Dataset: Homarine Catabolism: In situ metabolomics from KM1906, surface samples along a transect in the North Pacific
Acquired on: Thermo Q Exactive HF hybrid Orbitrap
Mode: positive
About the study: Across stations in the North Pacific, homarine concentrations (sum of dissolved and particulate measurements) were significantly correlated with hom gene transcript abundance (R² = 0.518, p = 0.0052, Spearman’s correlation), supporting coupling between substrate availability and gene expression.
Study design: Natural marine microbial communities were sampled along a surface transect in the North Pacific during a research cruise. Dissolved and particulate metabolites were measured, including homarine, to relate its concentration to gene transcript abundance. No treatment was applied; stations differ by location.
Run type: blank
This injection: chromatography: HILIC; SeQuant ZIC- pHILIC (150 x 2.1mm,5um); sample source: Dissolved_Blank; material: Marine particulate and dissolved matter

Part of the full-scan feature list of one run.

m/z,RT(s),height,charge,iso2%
89.108,271,2.0e5,-,-
128.954,271,1.6e5,-,-
62.061,277,3.1e5,-,-
163.050,277,2.2e5,-,-
89.108,277,1.7e5,-,-
85.051,279,3.9e5,-,-
273.089,283,9.1e4,1,-
107.967,286,1.7e5,-,-
96.045,290,8.1e6,1,-
97.048,290,4.5e5,-,-
70.066,290,4.3e5,-,-
112.062,290,3.1e5,-,-
95.061,290,1.4e5,-,-
324.077,290,1.4e5,-,-
136.062,290,9.9e4,-,-
62.061,292,3.2e5,-,-
87.092,292,2.6e5,-,-
125.071,296,2.1e5,-,-
520.355,296,1.0e5,-,-
292.014,297,9.7e4,-,-
265.003,298,2.7e5,-,-
339.345,298,1.6e5,-,-
250.988,302,2.5e6,-,-
338.342,303,6.4e5,-,-
87.092,303,2.4e5,-,-
151.109,303,1.5e5,-,-
276.196,304,7.0e5,-,-
119.069,304,1.4e5,-,-
107.967,305,2.2e5,-,-
135.097,310,1.3e5,-,-
62.061,315,3.1e5,-,-
339.264,317,2.6e5,-,-
135.096,317,1.6e5,1,-
181.102,318,3.2e5,1,-
135.096,323,1.8e5,1,-
97.084,326,1.9e5,-,-
131.118,327,2.2e5,-,-
89.108,327,1.6e5,-,-
84.064,328,1.5e5,-,-
62.061,329,3.6e5,-,-
135.097,329,1.5e5,-,-
97.076,337,1.0e5,-,-
97.084,338,2.6e5,-,-
140.068,339,1.4e5,-,-
141.074,340,3.3e7,1,2
142.080,340,1.0e7,1,1
116.107,340,2.5e5,-,-
75.100,340,2.0e5,-,-
341.104,341,5.4e5,-,-
277.199,341,1.3e5,-,-
199.127,341,1.2e5,-,-
174.137,346,2.3e5,-,-
125.071,346,2.1e5,-,-
130.159,347,1.5e5,-,-
97.084,348,2.1e5,-,-
128.131,349,1.3e5,1,-
207.124,350,3.7e5,-,-
61.040,354,8.4e5,-,-
114.111,354,1.5e5,-,-
131.118,355,2.1e5,1,-
125.071,355,2.0e5,-,-
83.061,358,3.5e6,-,-
84.064,372,1.4e5,-,-
116.107,380,2.2e5,1,-
247.167,386,1.1e6,1,-
130.159,386,1.4e5,-,-
125.071,389,2.3e5,1,-
124.087,396,7.2e5,-,-
112.062,396,2.3e5,-,-
125.071,397,2.4e5,-,-
287.007,397,1.2e5,-,-
97.076,397,9.8e4,-,-
139.050,399,2.5e5,-,-
245.981,406,1.1e5,-,-
87.092,407,2.4e5,-,-
100.112,409,1.3e5,-,-
225.207,411,1.4e5,-,-
127.073,419,1.4e5,-,-
117.049,425,3.7e6,1,2
87.092,425,2.6e5,-,-
139.030,426,1.5e5,-,-
97.084,429,1.6e5,-,-
62.061,433,6.3e5,-,-
124.087,434,6.0e5,-,-
140.046,436,1.3e5,-,-
95.024,438,1.4e5,-,-
141.113,438,1.3e5,-,-
114.092,439,5.5e5,-,-
98.024,439,9.9e4,-,-
182.015,440,1.6e6,1,-
180.008,440,8.2e5,-,-
100.937,440,9.3e4,-,-
89.108,442,2.4e5,-,-
181.011,443,4.8e7,-,-
112.062,443,1.7e5,-,-
119.992,443,1.2e5,-,-
165.988,443,1.0e5,-,-
100.076,443,2.6e5,-,-
130.159,443,1.6e5,-,-
62.061,444,6.8e5,-,-
